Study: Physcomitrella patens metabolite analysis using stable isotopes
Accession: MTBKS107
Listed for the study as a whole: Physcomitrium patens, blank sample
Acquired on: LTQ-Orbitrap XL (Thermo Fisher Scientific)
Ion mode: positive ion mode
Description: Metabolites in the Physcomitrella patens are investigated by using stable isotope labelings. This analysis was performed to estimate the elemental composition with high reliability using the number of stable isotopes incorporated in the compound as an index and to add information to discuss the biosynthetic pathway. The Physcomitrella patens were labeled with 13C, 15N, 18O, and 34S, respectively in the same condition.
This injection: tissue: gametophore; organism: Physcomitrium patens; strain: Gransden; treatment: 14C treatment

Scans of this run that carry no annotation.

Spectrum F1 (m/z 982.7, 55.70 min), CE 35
1) 641.4/999
2) 337.3/340
3) 623.5/184
4) 785.3/138
5) 803.0/40
6) 549.4/34
7) 767.4/33
8) 361.3/26
9) 499.2/24
10) 339.4/22

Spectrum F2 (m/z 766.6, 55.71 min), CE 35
1) 587.4/999
2) 749.2/172
3) 731.3/157
4) 309.3/139
5) 569.4/135
6) 748.4/126
7) 706.6/98
8) 337.4/68
9) 639.6/60
10) 735.0/58

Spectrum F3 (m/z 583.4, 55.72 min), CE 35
1) 491.4/999
2) 565.4/376
3) 221.2/164
4) 425.4/109
5) 547.5/95
6) 377.2/62
7) 477.4/54
8) 399.4/51
9) 375.5/41
10) 385.2/41

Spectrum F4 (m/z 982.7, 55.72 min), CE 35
1) 642.6/999
2) 965.2/582
3) 686.4/578
4) 687.5/519
5) 939.8/515
6) 337.3/501
7) 700.4/474
8) 719.8/453
9) 701.5/427
10) 661.3/349

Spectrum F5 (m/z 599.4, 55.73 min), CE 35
1) 507.5/999
2) 581.3/943
3) 221.2/246
4) 563.5/219
5) 580.7/182
6) 506.8/175
7) 233.1/108
8) 441.4/104
9) 209.3/91
10) 391.5/85

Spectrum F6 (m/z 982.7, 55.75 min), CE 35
1) 641.4/999
2) 337.3/319
3) 623.4/185
4) 785.3/107
5) 803.1/41
6) 549.4/38
7) 361.3/34
8) 642.4/26
9) 784.7/21
10) 767.3/18

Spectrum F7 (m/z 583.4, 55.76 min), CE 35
1) 491.4/999
2) 565.5/205
3) 221.2/107
4) 425.3/77
5) 477.4/46
6) 377.4/42
7) 490.4/39
8) 375.3/36
9) 247.2/34
10) 385.2/33

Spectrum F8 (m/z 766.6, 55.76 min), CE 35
1) 587.6/999
2) 717.4/241
3) 569.7/208
4) 731.2/202
5) 748.4/131
6) 735.0/99
7) 604.4/97
8) 583.3/89
9) 586.9/81
10) 567.8/72

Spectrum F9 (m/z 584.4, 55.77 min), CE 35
1) 492.4/999
2) 504.4/660
3) 491.5/507
4) 566.3/436
5) 438.3/359
6) 221.1/190
7) 352.3/180
8) 325.2/145
9) 426.4/123
10) 389.5/115

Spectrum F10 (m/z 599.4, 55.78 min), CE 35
1) 507.4/999
2) 581.3/813
3) 221.3/162
4) 563.4/137
5) 582.4/106
6) 373.3/85
7) 391.2/74
8) 237.2/72
9) 441.3/71
10) 365.3/70

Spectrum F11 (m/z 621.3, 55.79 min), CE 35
1) 561.3/999
2) 562.4/407
3) 593.3/76
4) 589.3/74
5) 563.4/66
6) 590.4/31
7) 575.2/30
8) 594.4/24
9) 515.3/23
10) 547.4/22

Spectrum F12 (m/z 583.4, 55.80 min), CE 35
1) 491.4/999
2) 565.3/251
3) 221.2/124
4) 425.3/91
5) 377.3/58
6) 477.4/55
7) 385.4/51
8) 509.3/48
9) 375.3/44
10) 364.3/35

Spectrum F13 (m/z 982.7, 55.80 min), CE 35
1) 641.6/999
2) 686.5/726
3) 964.7/621
4) 947.3/428
5) 626.1/427
6) 688.6/400
7) 687.6/356
8) 782.5/344
9) 697.6/327
10) 705.6/283

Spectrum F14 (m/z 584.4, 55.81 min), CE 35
1) 492.4/999
2) 504.4/491
3) 566.5/478
4) 491.5/336
5) 352.4/238
6) 221.1/220
7) 438.4/210
8) 426.3/105
9) 534.9/100
10) 325.3/91

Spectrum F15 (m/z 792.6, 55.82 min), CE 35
1) 495.3/999
2) 494.3/626
3) 496.4/559
4) 613.5/501
5) 539.3/416
6) 540.3/198
7) 538.2/135
8) 595.6/122
9) 537.4/86
10) 493.4/84

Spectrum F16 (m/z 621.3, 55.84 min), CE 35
1) 561.3/999
2) 562.4/385
3) 589.3/72
4) 563.3/62
5) 593.4/48
6) 575.3/34
7) 594.3/32
8) 590.4/18
9) 515.2/17
10) 473.3/16

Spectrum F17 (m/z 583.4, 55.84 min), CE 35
1) 491.4/999
2) 565.5/272
3) 221.1/136
4) 425.4/114
5) 477.4/55
6) 375.4/48
7) 399.4/47
8) 377.2/46
9) 209.2/39
10) 547.5/38

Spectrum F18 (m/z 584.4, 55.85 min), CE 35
1) 492.4/999
2) 504.4/738
3) 566.4/438
4) 491.5/359
5) 438.5/232
6) 221.2/155
7) 352.3/153
8) 426.3/115
9) 391.4/115
10) 222.2/95

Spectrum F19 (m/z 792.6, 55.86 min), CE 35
1) 495.4/999
2) 496.3/626
3) 494.3/588
4) 613.5/580
5) 540.4/377
6) 539.4/353
7) 493.3/221
8) 538.5/151
9) 497.3/127
10) 541.3/97

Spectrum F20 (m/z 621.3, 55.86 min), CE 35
1) 562.4/999
2) 561.5/441
3) 563.3/165
4) 594.4/83
5) 590.4/76
6) 576.3/35
7) 593.4/28
8) 589.2/23
9) 591.3/20
10) 474.3/19

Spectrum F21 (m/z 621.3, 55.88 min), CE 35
1) 561.3/999
2) 562.4/366
3) 589.4/62
4) 593.3/58
5) 563.4/51
6) 575.3/29
7) 594.4/24
8) 590.4/23
9) 473.3/18
10) 547.3/17

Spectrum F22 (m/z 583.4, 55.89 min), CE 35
1) 491.3/999
2) 565.4/256
3) 221.1/108
4) 425.4/104
5) 377.3/76
6) 399.4/54
7) 547.6/48
8) 209.2/48
9) 477.5/38
10) 537.1/35

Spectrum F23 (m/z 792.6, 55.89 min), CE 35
1) 495.4/999
2) 496.4/732
3) 494.4/587
4) 613.5/513
5) 539.3/308
6) 540.4/272
7) 538.5/199
8) 497.5/179
9) 493.5/174
10) 595.5/127

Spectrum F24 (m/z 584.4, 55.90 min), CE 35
1) 492.4/999
2) 504.3/583
3) 491.4/389
4) 566.5/344
5) 438.4/181
6) 221.2/180
7) 352.3/173
8) 378.3/130
9) 426.6/124
10) 325.3/96

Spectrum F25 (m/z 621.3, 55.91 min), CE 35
1) 562.3/999
2) 561.3/539
3) 563.3/151
4) 594.4/74
5) 590.3/64
6) 593.2/37
7) 576.2/35
8) 589.3/34
9) 591.3/20
10) 474.4/15

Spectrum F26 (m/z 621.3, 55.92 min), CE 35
1) 561.4/999
2) 562.3/386
3) 593.3/62
4) 589.4/58
5) 563.5/57
6) 575.3/33
7) 590.5/29
8) 473.4/17
9) 594.3/17
10) 515.3/13

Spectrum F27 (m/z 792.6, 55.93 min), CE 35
1) 495.4/999
2) 613.6/948
3) 496.3/805
4) 494.3/716
5) 539.3/396
6) 538.4/362
7) 540.4/355
8) 497.4/237
9) 774.4/168
10) 493.4/143

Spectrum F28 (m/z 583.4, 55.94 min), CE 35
1) 491.3/999
2) 565.3/272
3) 221.1/141
4) 425.4/97
5) 385.3/59
6) 377.2/52
7) 547.6/51
8) 477.3/49
9) 399.5/44
10) 364.3/40

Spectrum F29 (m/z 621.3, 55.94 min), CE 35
1) 562.4/999
2) 561.3/630
3) 563.4/129
4) 590.4/81
5) 594.4/57
6) 593.5/42
7) 589.3/37
8) 576.3/25
9) 575.2/17
10) 516.3/16

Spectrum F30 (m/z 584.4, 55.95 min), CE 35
1) 492.4/999
2) 504.3/519
3) 566.4/433
4) 491.4/262
5) 221.2/208
6) 352.4/207
7) 438.5/151
8) 565.8/113
9) 376.2/94
10) 426.5/90

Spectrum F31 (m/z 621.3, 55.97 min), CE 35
1) 561.4/999
2) 562.3/374
3) 593.4/63
4) 589.3/58
5) 563.3/42
6) 590.3/29
7) 575.3/28
8) 594.3/27
9) 473.3/16
10) 515.3/16

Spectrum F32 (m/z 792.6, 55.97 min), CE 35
1) 613.4/999
2) 495.4/928
3) 496.4/684
4) 494.3/467
5) 539.4/428
6) 538.4/326
7) 540.3/227
8) 595.6/117
9) 493.3/110
10) 774.9/83

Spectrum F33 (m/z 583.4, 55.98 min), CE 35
1) 491.3/999
2) 565.4/271
3) 221.2/174
4) 425.4/134
5) 477.4/69
6) 377.3/62
7) 547.5/58
8) 389.5/48
9) 275.4/39
10) 385.4/37

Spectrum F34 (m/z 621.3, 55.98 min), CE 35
1) 562.4/999
2) 561.4/671
3) 563.4/152
4) 590.4/81
5) 594.4/70
6) 589.3/46
7) 593.1/38
8) 575.6/24
9) 576.4/24
10) 516.3/22

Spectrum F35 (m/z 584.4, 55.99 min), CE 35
1) 492.5/999
2) 566.4/505
3) 504.4/500
4) 491.6/344
5) 438.5/236
6) 221.2/228
7) 352.3/220
8) 535.2/99
9) 548.3/83
10) 391.2/81

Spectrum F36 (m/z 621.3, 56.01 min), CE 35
1) 561.3/999
2) 562.3/385
3) 589.3/72
4) 593.3/64
5) 563.4/51
6) 590.3/27
7) 594.3/26
8) 575.3/25
9) 576.3/17
10) 473.2/15

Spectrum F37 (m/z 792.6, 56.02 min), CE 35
1) 613.5/999
2) 495.3/685
3) 496.4/411
4) 494.3/396
5) 539.4/254
6) 538.5/222
7) 540.2/181
8) 595.3/144
9) 743.5/136
10) 612.9/115

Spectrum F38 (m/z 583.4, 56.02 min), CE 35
1) 491.5/999
2) 565.4/365
3) 221.1/167
4) 425.3/121
5) 490.8/110
6) 377.3/68
7) 477.4/64
8) 385.4/63
9) 209.2/53
10) 445.4/52

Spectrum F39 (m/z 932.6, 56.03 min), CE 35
1) 591.4/999
2) 573.5/926
3) 872.6/236
4) 681.7/209
5) 337.4/198
6) 311.3/134
7) 802.6/132
8) 654.0/123
9) 365.3/103
10) 913.5/102

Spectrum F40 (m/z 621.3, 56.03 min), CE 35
1) 562.3/999
2) 561.3/311
3) 563.4/149
4) 590.3/65
5) 594.3/57
6) 589.5/37
7) 576.4/33
8) 593.3/21
9) 591.3/20
10) 474.3/16

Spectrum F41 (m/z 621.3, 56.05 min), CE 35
1) 561.3/999
2) 562.3/344
3) 589.3/69
4) 593.3/68
5) 563.4/49
6) 575.3/27
7) 594.3/25
8) 590.3/24
9) 515.3/18
10) 473.3/17

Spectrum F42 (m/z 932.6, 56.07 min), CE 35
1) 573.4/999
2) 591.5/839
3) 914.3/480
4) 337.3/170
5) 888.8/163
6) 518.2/131
7) 521.5/127
8) 712.9/124
9) 658.7/122
10) 643.4/114

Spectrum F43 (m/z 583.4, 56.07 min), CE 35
1) 491.4/999
2) 565.4/359
3) 221.2/131
4) 425.5/87
5) 477.4/70
6) 385.2/46
7) 547.4/46
8) 364.2/43
9) 209.2/41
10) 377.3/40

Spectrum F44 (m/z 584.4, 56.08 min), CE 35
1) 492.4/999
2) 566.4/884
3) 504.4/726
4) 491.6/345
5) 438.4/261
6) 221.2/212
7) 352.3/177
8) 548.6/146
9) 247.2/132
10) 535.3/126

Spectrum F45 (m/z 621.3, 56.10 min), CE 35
1) 561.3/999
2) 562.3/226
3) 589.3/76
4) 593.3/59
5) 575.3/27
6) 590.4/19
7) 594.4/17
8) 547.3/16
9) 515.3/15
10) 473.3/14

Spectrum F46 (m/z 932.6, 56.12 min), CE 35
1) 574.5/999
2) 592.5/959
3) 591.3/762
4) 573.6/579
5) 914.6/470
6) 797.5/402
7) 765.5/349
8) 873.5/342
9) 718.8/266
10) 649.6/249

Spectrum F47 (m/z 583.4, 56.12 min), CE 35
1) 491.4/999
2) 565.5/314
3) 221.2/148
4) 564.8/98
5) 425.3/98
6) 377.3/82
7) 477.4/58
8) 385.4/55
9) 275.2/52
10) 343.4/49

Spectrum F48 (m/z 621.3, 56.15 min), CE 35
1) 561.3/999
2) 562.4/268
3) 589.3/76
4) 593.3/69
5) 575.3/27
6) 590.4/25
7) 515.3/20
8) 594.5/18
9) 547.4/16
10) 473.3/15

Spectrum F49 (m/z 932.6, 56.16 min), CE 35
1) 574.6/999
2) 591.8/728
3) 915.8/522
4) 551.5/491
5) 655.4/481
6) 915.0/456
7) 869.6/453
8) 623.4/440
9) 592.6/429
10) 736.3/400

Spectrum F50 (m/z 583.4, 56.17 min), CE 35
1) 491.4/999
2) 565.4/517
3) 221.1/162
4) 425.2/138
5) 477.2/107
6) 445.2/89
7) 385.5/75
8) 377.3/73
9) 547.5/70
10) 261.3/64

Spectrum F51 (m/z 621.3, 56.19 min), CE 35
1) 561.3/999
2) 562.4/250
3) 589.3/76
4) 593.3/62
5) 575.4/28
6) 594.4/19
7) 515.3/18
8) 590.3/17
9) 547.3/17
10) 602.4/11

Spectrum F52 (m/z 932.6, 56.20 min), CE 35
1) 574.3/999
2) 592.4/441
3) 914.8/383
4) 915.7/327
5) 545.2/245
6) 825.2/245
7) 884.0/230
8) 932.9/220
9) 901.3/206
10) 870.3/194

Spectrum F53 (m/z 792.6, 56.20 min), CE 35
1) 613.5/999
2) 498.4/399
3) 774.5/392
4) 497.4/370
5) 536.5/363
6) 335.3/204
7) 535.4/184
8) 372.6/177
9) 495.4/161
10) 539.4/152

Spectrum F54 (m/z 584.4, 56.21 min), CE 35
1) 492.4/999
2) 566.3/974
3) 504.3/509
4) 491.7/291
5) 553.1/290
6) 446.5/282
7) 535.1/255
8) 363.0/238
9) 438.3/211
10) 567.1/200

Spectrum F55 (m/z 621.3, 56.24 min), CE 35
1) 561.4/999
2) 562.3/265
3) 589.4/77
4) 593.4/62
5) 575.2/26
6) 473.3/20
7) 590.4/19
8) 594.4/18
9) 603.4/15
10) 461.3/12

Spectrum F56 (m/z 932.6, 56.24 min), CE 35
1) 592.2/999
2) 573.6/772
3) 574.6/745
4) 915.2/713
5) 591.0/455
6) 655.6/271
7) 717.3/266
8) 338.4/261
9) 525.4/257
10) 312.4/227

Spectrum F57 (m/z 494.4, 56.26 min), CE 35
1) 463.3/999
2) 476.4/56
3) 477.4/16
4) 449.2/14
5) 431.5/11

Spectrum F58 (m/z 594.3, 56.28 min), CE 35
1) 536.3/999
2) 535.3/601
3) 537.4/541
4) 534.5/118
5) 568.4/31
6) 567.4/30
7) 578.3/27
8) 579.3/21
9) 564.3/20
10) 476.4/18

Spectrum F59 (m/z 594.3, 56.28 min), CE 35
1) 535.3/999
2) 536.3/675
3) 534.4/550
4) 533.5/59
5) 567.4/33
6) 577.4/31
7) 566.3/30
8) 568.5/20
9) 594.5/20
10) 462.4/18

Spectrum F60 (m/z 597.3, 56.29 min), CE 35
1) 537.4/999
2) 536.3/748
3) 538.4/451
4) 535.3/121
5) 568.4/38
6) 569.4/37
7) 579.3/30
8) 565.3/20
9) 580.3/18
10) 551.3/16

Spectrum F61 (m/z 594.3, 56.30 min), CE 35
1) 534.3/999
2) 535.3/996
3) 533.5/608
4) 566.3/38
5) 576.3/33
6) 565.4/30
7) 577.3/26
8) 567.4/24
9) 562.5/24
10) 548.4/23

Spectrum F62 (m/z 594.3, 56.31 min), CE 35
1) 535.3/999
2) 536.3/950
3) 537.4/821
4) 534.3/533
5) 538.3/311
6) 567.3/46
7) 566.4/42
8) 568.2/36
9) 579.4/36
10) 533.2/34

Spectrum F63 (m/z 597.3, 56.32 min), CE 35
1) 537.4/999
2) 536.4/570
3) 538.4/445
4) 535.6/128
5) 569.3/38
6) 579.3/34
7) 565.3/29
8) 568.3/25
9) 580.4/18
10) 464.4/16

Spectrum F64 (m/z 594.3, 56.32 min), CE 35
1) 535.4/999
2) 536.3/770
3) 534.5/463
4) 533.5/37
5) 567.3/30
6) 577.4/28
7) 578.4/27
8) 568.4/24
9) 566.5/23
10) 463.4/21

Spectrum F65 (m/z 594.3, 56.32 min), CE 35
1) 534.4/999
2) 535.3/858
3) 533.3/234
4) 566.3/39
5) 567.3/30
6) 577.4/29
7) 576.4/29
8) 462.3/23
9) 474.3/19
10) 549.4/17

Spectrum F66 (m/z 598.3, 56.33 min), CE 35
1) 538.3/999
2) 537.4/584
3) 539.3/458
4) 536.6/170
5) 570.4/46
6) 580.4/38
7) 569.3/33
8) 581.3/22
9) 566.3/21
10) 465.4/18

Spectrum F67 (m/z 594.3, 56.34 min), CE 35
1) 536.4/999
2) 535.4/944
3) 537.3/784
4) 534.3/486
5) 538.4/375
6) 533.6/62
7) 567.4/50
8) 566.3/39
9) 594.3/38
10) 462.3/36

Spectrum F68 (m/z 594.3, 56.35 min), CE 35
1) 535.4/999
2) 536.3/686
3) 534.4/518
4) 533.5/48
5) 566.4/34
6) 567.4/28
7) 577.4/27
8) 578.3/26
9) 563.4/20
10) 568.3/20

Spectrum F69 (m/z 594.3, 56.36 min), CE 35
1) 534.3/999
2) 535.3/864
3) 533.3/239
4) 566.3/35
5) 576.4/27
6) 567.3/25
7) 577.4/24
8) 565.3/20
9) 462.4/20
10) 474.3/19

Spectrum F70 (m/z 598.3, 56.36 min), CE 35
1) 538.3/999
2) 537.3/734
3) 539.3/406
4) 536.5/190
5) 570.3/40
6) 569.3/36
7) 580.3/27
8) 579.2/26
9) 581.3/22
10) 552.4/20

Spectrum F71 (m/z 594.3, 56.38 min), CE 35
1) 535.4/999
2) 536.3/966
3) 537.3/817
4) 534.4/584
5) 538.4/345
6) 533.6/64
7) 594.5/47
8) 567.4/42
9) 566.4/41
10) 568.4/37

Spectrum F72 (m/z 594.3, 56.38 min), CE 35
1) 535.4/999
2) 536.3/719
3) 534.3/378
4) 533.4/34
5) 567.4/31
6) 563.4/27
7) 566.4/26
8) 568.4/26
9) 577.4/22
10) 463.4/21

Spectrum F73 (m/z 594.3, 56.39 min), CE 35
1) 534.4/999
2) 535.4/883
3) 533.3/340
4) 566.3/40
5) 567.4/32
6) 462.4/29
7) 576.4/25
8) 577.4/24
9) 565.3/24
10) 461.3/22

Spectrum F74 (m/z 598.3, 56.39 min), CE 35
1) 537.4/999
2) 538.4/817
3) 539.3/272
4) 536.5/253
5) 569.3/40
6) 579.3/27
7) 570.3/26
8) 580.4/22
9) 568.3/20
10) 535.6/19

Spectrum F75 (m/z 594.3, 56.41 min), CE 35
1) 535.4/999
2) 536.4/961
3) 537.3/783
4) 534.3/518
5) 538.3/326
6) 533.6/66
7) 567.3/42
8) 569.4/37
9) 566.4/34
10) 463.3/33

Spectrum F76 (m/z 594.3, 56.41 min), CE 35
1) 535.4/999
2) 536.3/818
3) 534.5/458
4) 533.8/79
5) 567.4/42
6) 577.3/34
7) 563.4/29
8) 566.4/24
9) 463.4/22
10) 475.3/22

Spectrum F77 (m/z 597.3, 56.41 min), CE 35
1) 536.5/999
2) 537.4/966
3) 538.3/500
4) 535.5/160
5) 569.3/48
6) 568.3/36
7) 579.3/34
8) 565.3/24
9) 551.4/22
10) 580.4/22

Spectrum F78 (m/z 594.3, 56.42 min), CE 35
1) 534.3/999
2) 535.3/938
3) 533.3/180
4) 566.3/38
5) 462.4/28
6) 577.4/27
7) 576.4/27
8) 563.4/26
9) 562.3/22
10) 548.4/21

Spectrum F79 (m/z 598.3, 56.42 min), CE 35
1) 538.4/999
2) 537.5/754
3) 539.4/386
4) 536.3/122
5) 570.4/45
6) 569.3/33
7) 580.3/32
8) 566.4/24
9) 552.4/23
10) 464.5/18

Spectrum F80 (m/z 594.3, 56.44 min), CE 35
1) 535.4/999
2) 536.3/814
3) 537.3/745
4) 534.3/618
5) 538.4/294
6) 594.4/43
7) 567.3/41
8) 566.3/40
9) 568.3/37
10) 569.4/28

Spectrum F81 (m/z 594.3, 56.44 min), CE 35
1) 535.3/999
2) 536.3/789
3) 534.3/289
4) 567.3/35
5) 568.4/31
6) 578.5/25
7) 566.4/24
8) 475.3/19
9) 563.3/18
10) 564.3/17

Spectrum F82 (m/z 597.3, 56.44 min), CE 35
1) 537.4/999
2) 536.4/877
3) 538.3/448
4) 535.4/130
5) 568.3/39
6) 569.3/35
7) 579.3/26
8) 578.4/25
9) 565.3/22
10) 550.4/19

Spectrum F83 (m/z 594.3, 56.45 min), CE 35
1) 534.4/999
2) 535.3/905
3) 533.3/311
4) 566.3/45
5) 576.5/38
6) 567.4/27
7) 461.3/24
8) 577.5/24
9) 462.4/22
10) 474.3/21

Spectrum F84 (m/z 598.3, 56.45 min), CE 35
1) 537.5/999
2) 538.4/639
3) 539.3/276
4) 536.5/219
5) 569.3/36
6) 570.3/27
7) 580.3/23
8) 579.3/22
9) 535.6/20
10) 568.3/19

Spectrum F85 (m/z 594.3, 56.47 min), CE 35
1) 536.3/999
2) 535.3/967
3) 537.4/782
4) 534.3/658
5) 538.3/336
6) 594.4/47
7) 567.4/40
8) 568.3/38
9) 566.3/32
10) 569.3/32

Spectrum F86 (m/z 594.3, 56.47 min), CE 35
1) 535.3/999
2) 536.4/722
3) 534.3/351
4) 567.3/40
5) 533.5/39
6) 577.3/29
7) 568.3/27
8) 566.3/23
9) 463.4/21
10) 475.4/18

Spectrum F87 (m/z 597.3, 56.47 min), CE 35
1) 537.3/999
2) 536.4/691
3) 538.3/483
4) 535.5/157
5) 568.3/36
6) 569.4/35
7) 579.3/30
8) 565.4/26
9) 464.4/19
10) 580.3/18

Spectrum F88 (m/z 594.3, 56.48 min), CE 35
1) 534.3/999
2) 535.3/877
3) 533.3/282
4) 566.4/42
5) 576.5/32
6) 567.3/30
7) 563.4/21
8) 462.3/19
9) 548.3/19
10) 565.3/18

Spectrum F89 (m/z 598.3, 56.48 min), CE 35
1) 538.3/999
2) 537.4/793
3) 539.3/399
4) 536.6/266
5) 569.2/36
6) 570.3/32
7) 580.3/31
8) 566.3/27
9) 552.4/22
10) 465.3/20

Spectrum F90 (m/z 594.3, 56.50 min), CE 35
1) 535.3/999
2) 536.3/959
3) 537.4/766
4) 534.3/518
5) 538.3/356
6) 533.6/83
7) 594.4/59
8) 568.3/46
9) 566.3/39
10) 567.3/37

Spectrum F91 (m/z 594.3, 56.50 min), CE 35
1) 535.3/999
2) 536.3/817
3) 534.6/434
4) 533.8/64
5) 567.3/44
6) 577.3/30
7) 578.3/27
8) 568.3/27
9) 463.3/24
10) 566.4/22

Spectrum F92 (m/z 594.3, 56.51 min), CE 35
1) 534.4/999
2) 535.3/815
3) 533.3/413
4) 566.3/36
5) 567.3/29
6) 565.4/28
7) 576.3/25
8) 577.3/25
9) 462.3/22
10) 549.4/16

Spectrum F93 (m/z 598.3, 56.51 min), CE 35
1) 537.4/999
2) 538.4/661
3) 536.4/204
4) 539.3/185
5) 569.3/36
6) 579.3/24
7) 580.4/24
8) 570.4/23
9) 535.6/22
10) 565.4/17

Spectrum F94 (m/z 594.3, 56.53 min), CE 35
1) 536.3/999
2) 535.4/989
3) 537.4/824
4) 534.4/627
5) 538.3/313
6) 533.5/72
7) 566.3/51
8) 568.3/45
9) 594.3/43
10) 579.4/34

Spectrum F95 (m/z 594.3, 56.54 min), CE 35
1) 535.3/999
2) 536.3/752
3) 534.3/417
4) 567.3/32
5) 577.4/29
6) 566.5/28
7) 578.4/22
8) 563.4/21
9) 568.4/19
10) 549.4/16

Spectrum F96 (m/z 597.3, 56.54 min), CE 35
1) 537.4/999
2) 536.4/608
3) 538.3/445
4) 535.3/95
5) 568.4/35
6) 569.4/35
7) 565.4/27
8) 579.3/26
9) 464.4/20
10) 580.3/19

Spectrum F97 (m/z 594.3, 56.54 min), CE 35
1) 534.3/999
2) 535.3/857
3) 533.3/315
4) 566.3/44
5) 576.3/30
6) 577.4/27
7) 567.4/22
8) 462.4/21
9) 565.3/21
10) 474.3/20

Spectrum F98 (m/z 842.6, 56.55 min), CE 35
1) 663.4/999
2) 359.4/614
3) 361.3/483
4) 523.2/233
5) 807.7/179
6) 807.0/165
7) 823.8/163
8) 559.2/162
9) 539.7/112
10) 553.3/103

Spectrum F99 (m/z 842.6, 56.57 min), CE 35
1) 663.5/999
2) 361.3/361
3) 359.3/341
4) 645.5/120
5) 807.4/118
6) 571.5/82
7) 285.3/51
8) 269.4/50
9) 824.9/49
10) 267.3/47

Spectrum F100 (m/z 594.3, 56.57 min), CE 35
1) 536.4/999
2) 535.3/725
3) 537.3/525
4) 534.3/90
5) 568.4/42
6) 567.3/33
7) 578.4/29
8) 564.3/23
9) 579.3/23
10) 577.3/20

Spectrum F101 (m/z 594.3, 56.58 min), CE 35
1) 535.4/999
2) 536.4/682
3) 534.5/395
4) 567.4/46
5) 533.6/41
6) 566.2/25
7) 568.4/25
8) 563.4/24
9) 578.4/23
10) 463.4/23

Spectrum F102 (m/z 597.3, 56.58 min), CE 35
1) 537.4/999
2) 536.4/684
3) 538.3/447
4) 535.3/102
5) 568.4/32
6) 579.3/31
7) 569.3/29
8) 565.3/24
9) 464.4/21
10) 551.4/21

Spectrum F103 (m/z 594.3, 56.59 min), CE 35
1) 534.4/999
2) 535.3/915
3) 533.5/532
4) 566.4/50
5) 565.2/30
6) 576.4/30
7) 577.3/27
8) 567.5/25
9) 462.3/25
10) 549.3/22

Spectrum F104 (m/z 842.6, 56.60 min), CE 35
1) 663.4/999
2) 359.3/392
3) 361.2/381
4) 807.2/169
5) 645.5/124
6) 571.4/74
7) 269.2/61
8) 825.3/59
9) 363.3/54
10) 553.5/53

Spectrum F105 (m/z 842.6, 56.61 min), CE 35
1) 808.5/999
2) 783.6/872
3) 782.0/836
4) 265.2/751
5) 549.9/720
6) 825.2/702
7) 669.6/672
8) 521.2/657
9) 826.1/632
10) 782.8/591

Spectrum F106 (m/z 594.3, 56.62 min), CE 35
1) 536.4/999
2) 537.3/558
3) 535.3/518
4) 534.3/53
5) 568.4/37
6) 578.4/36
7) 567.3/26
8) 564.4/24
9) 550.3/21
10) 463.4/21

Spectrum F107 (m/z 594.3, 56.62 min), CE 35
1) 535.4/999
2) 536.3/736
3) 534.5/474
4) 533.6/50
5) 567.4/41
6) 577.3/32
7) 563.4/28
8) 566.3/25
9) 568.4/24
10) 578.4/22

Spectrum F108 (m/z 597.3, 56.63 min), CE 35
1) 537.3/999
2) 536.3/718
3) 538.4/498
4) 535.5/151
5) 579.3/45
6) 569.3/40
7) 568.3/32
8) 565.3/25
9) 578.3/23
10) 564.3/17

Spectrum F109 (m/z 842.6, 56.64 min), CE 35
1) 663.4/999
2) 359.3/415
3) 361.4/392
4) 807.3/152
5) 645.5/125
6) 571.5/87
7) 363.4/60
8) 267.3/60
9) 825.2/59
10) 521.3/57

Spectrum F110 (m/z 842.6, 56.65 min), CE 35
1) 664.6/999
2) 523.4/733
3) 825.8/655
4) 783.9/584
5) 808.2/545
6) 824.9/471
7) 681.6/470
8) 701.3/464
9) 521.3/442
10) 561.5/398

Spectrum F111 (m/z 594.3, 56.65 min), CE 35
1) 536.4/999
2) 535.4/706
3) 537.3/501
4) 534.2/81
5) 568.3/37
6) 578.4/33
7) 567.3/30
8) 564.3/26
9) 577.3/23
10) 579.3/18

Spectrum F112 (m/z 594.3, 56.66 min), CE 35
1) 535.4/999
2) 536.3/664
3) 534.3/526
4) 567.3/35
5) 577.4/35
6) 566.3/25
7) 563.3/25
8) 568.3/24
9) 578.5/19
10) 462.3/19

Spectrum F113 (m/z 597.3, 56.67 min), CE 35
1) 537.4/999
2) 536.3/669
3) 538.3/433
4) 535.5/151
5) 569.4/38
6) 579.4/33
7) 568.3/29
8) 578.5/23
9) 565.4/22
10) 477.3/19

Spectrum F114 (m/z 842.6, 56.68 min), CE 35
1) 663.4/999
2) 361.2/431
3) 359.3/413
4) 807.4/161
5) 645.4/106
6) 285.3/67
7) 571.5/65
8) 363.4/58
9) 553.4/58
10) 267.3/55

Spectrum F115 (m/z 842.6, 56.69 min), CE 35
1) 523.4/999
2) 825.6/824
3) 664.1/764
4) 561.3/715
5) 361.4/477
6) 646.6/468
7) 808.5/457
8) 797.5/445
9) 697.6/375
10) 631.7/348

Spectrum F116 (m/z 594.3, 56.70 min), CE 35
1) 536.4/999
2) 537.4/527
3) 535.3/303
4) 568.3/35
5) 578.4/31
6) 534.3/27
7) 579.3/24
8) 564.3/23
9) 567.4/21
10) 464.3/20

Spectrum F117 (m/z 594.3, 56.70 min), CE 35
1) 535.3/999
2) 536.4/693
3) 534.3/463
4) 533.6/68
5) 567.3/32
6) 577.3/29
7) 566.3/24
8) 563.2/23
9) 568.5/20
10) 578.3/18

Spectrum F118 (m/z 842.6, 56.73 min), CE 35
1) 663.5/999
2) 361.3/426
3) 359.3/413
4) 807.2/164
5) 571.5/93
6) 645.5/92
7) 285.3/67
8) 267.2/49
9) 363.4/46
10) 553.5/43
